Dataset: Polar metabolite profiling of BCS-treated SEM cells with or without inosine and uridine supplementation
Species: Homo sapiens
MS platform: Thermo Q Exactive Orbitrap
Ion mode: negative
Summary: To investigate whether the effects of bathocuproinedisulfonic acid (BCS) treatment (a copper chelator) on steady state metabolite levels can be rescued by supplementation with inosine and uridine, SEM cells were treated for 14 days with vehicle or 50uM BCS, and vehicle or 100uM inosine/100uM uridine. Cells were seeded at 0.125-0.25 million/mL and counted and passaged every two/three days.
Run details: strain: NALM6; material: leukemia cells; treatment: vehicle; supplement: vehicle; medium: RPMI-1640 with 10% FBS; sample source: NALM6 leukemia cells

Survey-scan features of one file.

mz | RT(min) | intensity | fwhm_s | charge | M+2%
197.010 | 14.21 | 2.5e4 | 8 | - | -
254.982 | 14.23 | 9.8e5 | 18 | 1 | 5
134.896 | 14.23 | 1.2e5 | 35 | - | -
149.010 | 14.23 | 6.6e4 | 14 | - | -
389.985 | 14.23 | 5.5e4 | 52 | - | -
207.015 | 14.23 | 5.0e4 | 26 | - | -
200.003 | 14.23 | 2.9e4 | 14 | - | -
426.022 | 14.23 | 2.9e4 | 11 | - | -
235.122 | 14.23 | 2.9e4 | 13 | - | -
139.011 | 14.23 | 2.7e4 | 18 | - | -
241.036 | 14.23 | 2.6e4 | 10 | - | -
291.953 | 14.25 | 5.1e4 | 77 | - | -
270.977 | 14.25 | 4.2e4 | 17 | - | -
409.043 | 14.25 | 2.9e4 | 7 | - | -
504.930 | 14.25 | 2.8e4 | 23 | - | -
156.945 | 14.25 | 2.6e4 | 31 | - | -
151.005 | 14.25 | 2.5e4 | 19 | - | -
213.041 | 14.25 | 2.3e4 | 5 | - | -
289.029 | 14.25 | 2.1e4 | 22 | - | -
135.047 | 14.27 | 2.4e4 | 8 | - | -
394.930 | 14.27 | 2.3e4 | 8 | - | -
194.907 | 14.29 | 9.1e5 | 176 | - | -
190.984 | 14.29 | 3.0e4 | 8 | - | -
77.970 | 14.29 | 2.8e4 | 14 | - | -
209.977 | 14.29 | 2.7e4 | 18 | - | -
226.182 | 14.29 | 2.4e4 | 18 | - | -
139.977 | 14.29 | 2.3e4 | 10 | - | -
127.042 | 14.29 | 2.3e4 | 16 | - | -
119.000 | 14.31 | 2.9e5 | 14 | - | -
273.942 | 14.31 | 5.0e4 | 66 | - | -
151.041 | 14.31 | 2.8e4 | 30 | - | -
456.024 | 14.31 | 2.6e4 | 12 | - | -
175.018 | 14.33 | 6.3e4 | 24 | - | -
117.930 | 14.33 | 5.8e4 | 62 | - | -
228.161 | 14.33 | 3.5e4 | 13 | - | -
330.980 | 14.33 | 2.8e4 | 45 | - | -
90.028 | 14.35 | 2.5e4 | 10 | - | -
168.083 | 14.35 | 2.2e4 | 16 | - | -
260.918 | 14.35 | 2.1e4 | 14 | - | -
195.907 | 14.37 | 1.4e5 | 176 | - | -
153.993 | 14.37 | 2.4e4 | 26 | - | -
80.965 | 14.39 | 7.7e5 | 17 | - | -
373.042 | 14.39 | 1.7e5 | 14 | - | -
503.981 | 14.39 | 4.3e4 | 41 | - | -
391.982 | 14.39 | 2.9e4 | 34 | - | -
215.986 | 14.39 | 2.1e4 | 8 | - | -
185.156 | 14.41 | 3.0e4 | 31 | - | -
219.042 | 14.41 | 2.5e4 | 22 | - | -
251.014 | 14.41 | 2.4e4 | 22 | - | -
123.030 | 14.41 | 2.2e4 | 39 | - | -
374.044 | 14.45 | 3.0e4 | 7 | - | -
143.036 | 14.45 | 2.6e4 | 14 | - | -
121.001 | 14.45 | 2.4e4 | 28 | - | -
507.063 | 14.47 | 8.0e4 | 35 | - | -
134.917 | 14.47 | 3.0e4 | 21 | - | -
201.041 | 14.47 | 2.5e4 | 12 | - | -
541.068 | 14.49 | 3.5e4 | 16 | - | -
175.020 | 14.49 | 3.4e4 | 28 | - | -
267.015 | 14.49 | 3.4e4 | 12 | - | -
313.020 | 14.49 | 3.3e4 | 23 | - | -
360.971 | 14.49 | 3.3e4 | 30 | - | -
126.907 | 14.49 | 2.5e4 | 12 | - | -
242.961 | 14.51 | 4.2e4 | 111 | - | -
317.015 | 14.51 | 2.6e4 | 14 | - | -
395.000 | 14.53 | 3.2e4 | 35 | - | -
169.027 | 14.53 | 3.0e4 | 41 | - | -
164.029 | 14.53 | 2.4e4 | 12 | - | -
226.182 | 14.55 | 2.7e4 | 12 | - | -
127.078 | 14.55 | 2.6e4 | 25 | - | -
220.937 | 14.57 | 6.1e4 | 95 | - | -
175.018 | 14.57 | 5.6e4 | 42 | - | -
129.021 | 14.59 | 1.5e6 | 17 | - | -
112.990 | 14.59 | 2.3e5 | 28 | - | -
356.026 | 14.59 | 5.1e4 | 22 | - | -
228.014 | 14.59 | 2.8e4 | 7 | - | -
284.974 | 14.59 | 2.4e4 | 17 | - | -
431.047 | 14.59 | 2.4e4 | 22 | - | -
136.941 | 14.59 | 2.4e4 | 19 | - | -
381.970 | 14.61 | 1.9e5 | 33 | - | -
94.984 | 14.61 | 3.1e4 | 18 | - | -
135.047 | 14.61 | 2.5e4 | 18 | - | -
264.899 | 14.61 | 2.3e4 | 11 | - | -
396.970 | 14.63 | 1.4e5 | 14 | - | -
138.943 | 14.63 | 2.9e4 | 29 | - | -
263.475 | 14.63 | 2.5e4 | 8 | - | -
450.948 | 14.63 | 2.1e4 | 16 | - | -
341.109 | 14.63 | 2.1e4 | 13 | - | -
442.963 | 14.65 | 3.7e4 | 60 | - | -
197.978 | 14.65 | 3.0e4 | 27 | - | -
335.026 | 14.65 | 2.3e4 | 14 | - | -
384.003 | 14.67 | 7.1e4 | 18 | - | -
531.976 | 14.67 | 2.6e4 | 21 | - | -
257.925 | 14.69 | 6.1e4 | 61 | - | -
150.003 | 14.69 | 3.0e4 | 22 | - | -
305.015 | 14.69 | 2.8e4 | 16 | - | -
163.016 | 14.69 | 2.3e4 | 22 | - | -
127.005 | 14.71 | 4.8e5 | 6 | - | -
185.988 | 14.71 | 3.7e5 | 30 | 1 | -
155.990 | 14.71 | 5.1e4 | 12 | - | -
173.083 | 14.71 | 2.8e4 | 23 | - | -
199.955 | 14.71 | 2.7e4 | 22 | - | -
321.047 | 14.71 | 2.4e4 | 10 | - | -
292.891 | 14.71 | 2.3e4 | 19 | - | -
419.047 | 14.71 | 2.2e4 | 10 | - | -
229.977 | 14.73 | 8.8e5 | 29 | 1 | 6
175.034 | 14.73 | 5.8e4 | 29 | - | -
274.881 | 14.73 | 3.3e4 | 37 | - | -
185.119 | 14.73 | 3.0e4 | 58 | - | -
139.011 | 14.73 | 2.3e4 | 7 | - | -
417.068 | 14.75 | 5.9e4 | 101 | - | -
197.997 | 14.75 | 2.9e4 | 35 | - | -
156.945 | 14.75 | 2.8e4 | 7 | - | -
312.894 | 14.75 | 2.6e4 | 14 | - | -
254.982 | 14.77 | 9.2e5 | 17 | 1 | 5
428.933 | 14.77 | 3.1e4 | 60 | - | -
215.986 | 14.77 | 2.1e4 | 12 | - | -
219.042 | 14.79 | 3.9e4 | 19 | - | -
180.031 | 14.79 | 2.9e4 | 36 | - | -
572.001 | 14.79 | 2.4e4 | 28 | - | -
394.757 | 14.79 | 2.3e4 | 11 | - | -
260.918 | 14.79 | 2.1e4 | 10 | - | -
289.029 | 14.79 | 2.1e4 | 8 | - | -
192.912 | 14.81 | 6.0e4 | 70 | - | -
155.990 | 14.81 | 3.9e4 | 13 | - | -
401.036 | 14.81 | 3.7e4 | 8 | - | -
261.966 | 14.81 | 3.1e4 | 10 | - | -
336.869 | 14.81 | 2.8e4 | 17 | - | -
501.216 | 14.81 | 2.5e4 | 11 | - | -
226.182 | 14.81 | 2.2e4 | 8 | - | -
129.021 | 14.83 | 1.4e6 | 37 | - | -
298.987 | 14.83 | 6.3e4 | 33 | - | -
479.068 | 14.83 | 5.4e4 | 20 | - | -
196.904 | 14.83 | 4.8e4 | 60 | - | -
388.945 | 14.83 | 3.9e4 | 103 | - | -
391.033 | 14.83 | 3.5e4 | 10 | - | -
216.993 | 14.83 | 3.0e4 | 20 | - | -
391.982 | 14.83 | 2.9e4 | 23 | - | -
499.149 | 14.83 | 2.4e4 | 8 | - | -
207.024 | 14.83 | 2.2e4 | 8 | - | -
202.002 | 14.85 | 2.6e4 | 16 | - | -
263.475 | 14.85 | 2.2e4 | 7 | - | -
80.965 | 14.87 | 7.6e5 | 12 | - | -
273.883 | 14.87 | 5.9e4 | 67 | - | -
100.012 | 14.87 | 3.5e4 | 101 | - | -
151.041 | 14.87 | 2.9e4 | 13 | - | -
273.025 | 14.87 | 2.8e4 | 16 | - | -
379.052 | 14.87 | 2.8e4 | 14 | - | -
377.037 | 14.87 | 2.8e4 | 12 | - | -
494.890 | 14.89 | 4.1e4 | 119 | - | -
468.959 | 14.89 | 3.6e4 | 64 | - | -
166.052 | 14.89 | 2.5e4 | 49 | - | -
264.899 | 14.89 | 2.5e4 | 11 | - | -
154.019 | 14.89 | 2.2e4 | 12 | - | -
251.014 | 14.89 | 2.1e4 | 6 | - | -
128.037 | 14.91 | 8.8e5 | 16 | - | -
127.005 | 14.91 | 4.7e5 | 13 | - | -
74.994 | 14.91 | 5.8e4 | 165 | - | -
390.032 | 14.93 | 3.7e4 | 22 | - | -
108.023 | 14.93 | 3.1e4 | 18 | - | -
155.948 | 14.93 | 3.1e4 | 17 | - | -
259.921 | 14.95 | 4.2e4 | 171 | - | -
198.987 | 14.95 | 3.1e4 | 10 | - | -
230.986 | 14.95 | 2.9e4 | 13 | - | -
77.970 | 14.95 | 2.6e4 | 12 | - | -
139.011 | 14.95 | 2.3e4 | 7 | - | -
80.965 | 14.97 | 7.3e5 | 10 | - | -
112.989 | 14.97 | 2.1e5 | 5 | - | -
396.970 | 14.97 | 1.4e5 | 19 | - | -
806.936 | 14.97 | 4.8e4 | 28 | - | -
170.981 | 14.97 | 4.3e4 | 30 | - | -
156.956 | 14.97 | 2.7e4 | 14 | - | -
135.047 | 14.97 | 2.7e4 | 12 | - | -
243.180 | 14.97 | 2.4e4 | 14 | - | -
111.030 | 14.97 | 2.3e4 | 22 | - | -
378.988 | 14.99 | 2.5e5 | 20 | 1 | -
211.967 | 14.99 | 2.7e4 | 13 | - | -
215.020 | 14.99 | 2.6e4 | 8 | - | -
216.982 | 14.99 | 2.4e4 | 19 | - | -
426.021 | 14.99 | 2.3e4 | 10 | - | -
228.161 | 14.99 | 2.1e4 | 13 | - | -
138.021 | 15.01 | 6.7e5 | 13 | - | -
322.980 | 15.01 | 2.2e5 | 34 | - | -
292.982 | 15.01 | 4.9e4 | 28 | - | -
410.742 | 15.01 | 4.7e4 | 14 | - | -
170.834 | 15.01 | 3.1e4 | 18 | - | -
212.974 | 15.03 | 2.3e5 | 23 | - | -
510.886 | 15.03 | 9.5e4 | 19 | 1 | -
102.742 | 15.03 | 5.4e4 | 23 | - | -
153.994 | 15.03 | 4.5e4 | 11 | - | -
164.985 | 15.03 | 4.4e4 | 113 | - | -
275.979 | 15.03 | 4.3e4 | 26 | - | -
319.970 | 15.03 | 3.0e4 | 10 | - | -
492.932 | 15.03 | 2.3e4 | 13 | - | -
167.977 | 15.05 | 1.5e5 | 20 | 1 | -
822.931 | 15.05 | 7.9e4 | 17 | 1 | -
432.942 | 15.05 | 7.8e4 | 16 | - | -
197.959 | 15.05 | 5.8e4 | 126 | - | -
258.008 | 15.05 | 3.6e4 | 55 | - | -
294.904 | 15.05 | 3.2e4 | 48 | - | -
454.923 | 15.05 | 2.8e4 | 16 | - | -
